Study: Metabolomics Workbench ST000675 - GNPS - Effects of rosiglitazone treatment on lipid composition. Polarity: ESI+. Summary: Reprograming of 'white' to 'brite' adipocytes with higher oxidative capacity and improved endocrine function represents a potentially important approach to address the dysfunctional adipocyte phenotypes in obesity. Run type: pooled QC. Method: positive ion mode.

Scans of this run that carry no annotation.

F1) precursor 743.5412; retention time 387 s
184.073 (1000)
602.524 (569)
185.076 (183)
601.519 (49)
503.332 (33)
741.199 (25)
125.000 (25)
734.568 (21)

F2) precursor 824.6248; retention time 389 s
766.574 (1000)
789.627 (363)
807.639 (341)
184.072 (230)
619.526 (202)
509.381 (154)
771.613 (128)
507.369 (116)
523.364 (107)
747.579 (105)
505.352 (94)
525.376 (93)
511.400 (84)
589.479 (79)
227.128 (78)
491.340 (78)
771.639 (53)
185.076 (44)
601.538 (42)
806.630 (41)
495.397 (41)
601.522 (38)
467.376 (37)
339.282 (35)
453.353 (31)
479.378 (31)
535.415 (30)
551.379 (28)

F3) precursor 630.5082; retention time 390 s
630.504 (1000)
335.255 (631)
595.473 (530)
613.476 (352)
577.512 (283)
309.276 (166)
261.223 (86)
337.282 (58)
97.103 (46)
387.280 (46)
339.290 (43)
283.226 (40)
149.130 (38)
133.088 (36)
353.279 (29)
333.238 (29)
309.294 (28)
109.103 (25)
175.148 (21)
159.113 (20)
283.270 (20)
613.503 (19)
131.087 (18)
521.434 (18)
119.090 (17)
407.325 (16)
333.225 (14)

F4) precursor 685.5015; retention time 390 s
685.506 (1000)
309.281 (717)
430.094 (58)
429.084 (23)
353.311 (21)

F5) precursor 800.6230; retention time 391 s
742.574 (1000)
800.611 (957)
184.073 (225)
605.557 (54)
601.520 (43)
741.476 (34)
185.079 (26)
742.631 (21)

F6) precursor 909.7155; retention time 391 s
909.721 (1000)
632.562 (354)
874.688 (178)
625.524 (99)
892.627 (99)
740.594 (97)
840.650 (92)
564.470 (85)
840.677 (85)
563.475 (66)
856.689 (58)
631.566 (50)
857.681 (47)
849.537 (46)
612.465 (39)
606.510 (39)
548.485 (37)
891.638 (36)
891.697 (36)
874.647 (35)
760.583 (33)
606.463 (33)
617.450 (30)
561.444 (28)
546.384 (28)
504.359 (27)
874.711 (24)
294.229 (20)

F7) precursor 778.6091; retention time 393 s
761.597 (1000)
778.615 (745)
505.354 (475)
467.374 (380)
589.478 (326)
606.550 (263)
760.587 (252)
277.217 (143)
637.518 (134)
593.559 (98)
605.552 (84)
718.556 (79)
577.521 (75)
591.506 (66)
479.336 (65)
579.532 (62)
743.612 (57)
184.075 (55)
179.141 (54)
718.573 (46)
762.610 (45)
593.533 (42)
718.602 (33)
617.504 (29)
607.497 (29)
465.343 (25)
465.372 (25)
760.628 (24)

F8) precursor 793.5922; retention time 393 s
793.591 (1000)
184.073 (130)
608.562 (106)
652.541 (67)
606.552 (43)
607.555 (40)
185.076 (20)
735.570 (6)

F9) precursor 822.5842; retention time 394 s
762.478 (1000)
822.573 (565)
184.074 (471)
764.598 (364)
787.624 (262)
495.406 (213)
762.506 (206)
639.418 (183)
769.626 (142)
493.386 (122)
615.506 (121)
521.352 (112)
766.569 (103)
633.514 (100)
505.353 (79)
591.494 (68)
277.210 (58)
763.618 (58)
719.432 (56)
637.546 (53)
109.100 (51)
549.364 (49)
509.396 (47)
605.565 (34)
415.195 (28)
387.286 (27)

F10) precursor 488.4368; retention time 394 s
488.443 (1000)
430.384 (966)
430.368 (382)
430.352 (292)
430.413 (292)
133.082 (217)
165.090 (60)
59.064 (54)

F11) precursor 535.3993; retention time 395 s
535.400 (1000)
517.386 (203)
207.138 (198)
155.069 (189)
235.135 (169)
171.141 (85)
113.060 (76)
137.059 (28)
165.129 (25)
79.057 (21)
149.125 (18)
135.120 (11)
398.055 (10)
71.091 (8)
253.156 (8)

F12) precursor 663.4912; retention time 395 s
663.490 (1000)
309.279 (770)
607.385 (43)
661.362 (22)
654.958 (20)

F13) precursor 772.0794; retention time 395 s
184.073 (1000)
760.583 (849)
761.587 (808)
772.076 (255)
723.489 (180)
599.496 (125)
185.076 (116)
600.506 (113)
724.490 (73)
504.348 (49)
125.002 (45)
577.526 (38)
769.149 (31)
599.528 (27)
578.522 (27)
760.515 (26)
146.981 (25)
630.547 (23)
762.589 (20)

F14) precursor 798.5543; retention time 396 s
798.544 (1000)
739.471 (154)
184.073 (136)
738.481 (82)
762.465 (42)
497.379 (25)
491.381 (25)
575.493 (23)
763.636 (21)
507.380 (20)
577.509 (20)
591.505 (19)
363.284 (15)
763.583 (14)
467.393 (14)
467.364 (14)
723.476 (10)
525.386 (10)
591.485 (9)
507.348 (9)
162.956 (8)
309.274 (7)
577.534 (6)

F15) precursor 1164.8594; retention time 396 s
1164.856 (1000)
760.576 (149)
808.574 (141)
782.564 (88)
761.604 (83)
309.290 (79)
783.576 (63)
786.581 (51)
786.621 (51)
761.567 (41)
784.562 (38)
772.598 (38)
760.605 (37)
809.605 (13)
787.629 (13)
782.592 (13)

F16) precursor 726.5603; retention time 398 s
362.277 (1000)
585.517 (803)
363.280 (682)
365.264 (549)
361.274 (523)
364.262 (409)
366.267 (311)
708.524 (93)
486.289 (86)
584.509 (86)
485.288 (78)
583.513 (69)
203.180 (48)
267.288 (47)
337.275 (42)
266.287 (40)
280.271 (39)
204.182 (37)
484.283 (34)
279.267 (34)

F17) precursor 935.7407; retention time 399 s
935.736 (1000)
882.688 (230)
900.698 (201)
866.694 (168)
644.462 (138)
606.477 (80)
590.489 (75)
643.456 (49)
605.478 (41)
589.480 (40)
776.574 (35)
293.210 (29)
918.709 (27)
917.712 (25)
760.571 (23)
864.691 (22)
782.601 (22)
610.453 (21)
587.472 (20)
742.557 (20)
864.669 (19)
865.693 (19)
848.687 (16)
506.383 (16)
626.445 (15)
625.444 (15)
589.453 (15)
800.609 (15)

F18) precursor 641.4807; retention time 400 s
641.479 (1000)
309.280 (954)
199.102 (26)
247.240 (24)
632.968 (24)
353.302 (23)
265.250 (20)

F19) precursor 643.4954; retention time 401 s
643.496 (1000)
309.281 (901)
310.278 (69)
335.296 (54)
195.117 (28)
634.978 (25)

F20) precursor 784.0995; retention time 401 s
184.073 (1000)
724.498 (181)
576.508 (127)
492.380 (121)
491.380 (107)
309.282 (91)
311.291 (82)
468.364 (77)
594.568 (75)
600.520 (72)
468.386 (64)
125.001 (45)
578.531 (39)
467.363 (28)
775.572 (27)
765.648 (27)

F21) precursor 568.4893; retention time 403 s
533.458 (1000)
271.225 (230)
568.493 (202)
337.277 (187)
283.222 (138)
297.239 (118)
325.289 (111)
311.258 (93)
323.257 (62)
339.292 (50)
533.496 (47)
285.233 (35)
285.246 (35)
536.357 (32)
83.084 (25)
135.121 (24)
297.254 (24)
269.216 (22)
249.223 (22)

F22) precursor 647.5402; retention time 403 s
647.550 (1000)
59.064 (259)
59.067 (53)

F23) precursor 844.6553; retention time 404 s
786.602 (1000)
844.652 (200)
184.073 (111)

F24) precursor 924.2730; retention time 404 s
924.270 (1000)
371.099 (289)
355.070 (281)
429.084 (254)
445.122 (180)
889.236 (119)
341.015 (89)
281.050 (57)
519.132 (37)
503.121 (36)
223.065 (31)
297.090 (30)
267.001 (24)
905.677 (21)
889.269 (21)
341.038 (16)
667.163 (12)
73.048 (11)
445.093 (7)
207.040 (7)

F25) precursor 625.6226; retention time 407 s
608.395 (1000)
552.333 (336)
496.265 (220)
625.625 (145)
495.272 (113)
440.215 (97)
496.287 (80)
88.112 (70)
520.505 (61)
439.205 (47)
495.254 (42)
538.513 (21)

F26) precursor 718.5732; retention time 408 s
718.568 (1000)
577.520 (767)
184.073 (278)

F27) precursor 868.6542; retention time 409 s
868.664 (1000)
810.594 (326)
683.602 (135)
184.072 (53)
313.149 (50)
535.361 (47)
833.677 (45)
773.641 (41)
495.370 (39)
764.510 (35)
791.587 (32)
815.693 (30)
808.469 (27)
491.381 (24)
764.489 (23)
591.495 (23)
309.277 (21)
573.498 (20)
851.683 (18)
612.479 (18)
608.573 (18)
607.559 (17)
493.388 (15)
833.615 (15)
521.444 (14)
808.576 (14)
791.611 (14)
310.288 (12)

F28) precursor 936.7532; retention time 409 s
936.748 (1000)
883.702 (234)
867.704 (180)
901.713 (164)
645.473 (122)
591.499 (98)
865.688 (63)
627.468 (60)
605.475 (56)
919.505 (50)
755.586 (49)
773.591 (44)
611.466 (41)
801.624 (39)
589.476 (37)
575.499 (35)
517.352 (31)
275.201 (28)
507.368 (28)
759.583 (27)
741.570 (26)
783.607 (26)
467.378 (25)
763.605 (25)
919.716 (23)
849.699 (21)
587.477 (21)
745.593 (21)

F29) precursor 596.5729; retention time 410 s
596.568 (1000)
353.270 (682)
325.243 (663)
519.442 (610)
379.284 (542)
299.223 (362)
59.064 (271)
561.494 (270)
409.329 (182)
491.413 (142)
463.381 (133)
561.462 (98)
183.174 (85)
520.518 (74)
209.190 (73)
435.339 (63)
135.117 (55)
381.314 (49)
121.100 (45)
407.313 (44)
579.462 (42)
109.108 (41)
263.235 (35)
324.255 (35)
407.326 (35)
339.284 (32)
301.271 (30)
381.298 (25)

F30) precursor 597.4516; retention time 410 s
309.279 (1000)
597.459 (910)
59.064 (412)
380.291 (182)
354.270 (171)
520.448 (117)
325.240 (98)
379.277 (95)
492.418 (93)
505.436 (92)
326.238 (72)
353.279 (61)
436.360 (57)
133.090 (56)
265.259 (53)
464.380 (47)
300.221 (38)
410.330 (33)
407.303 (33)
145.102 (33)
382.294 (32)
161.135 (31)
326.246 (29)
299.223 (28)
89.064 (26)
81.074 (24)
99.079 (24)
183.176 (22)
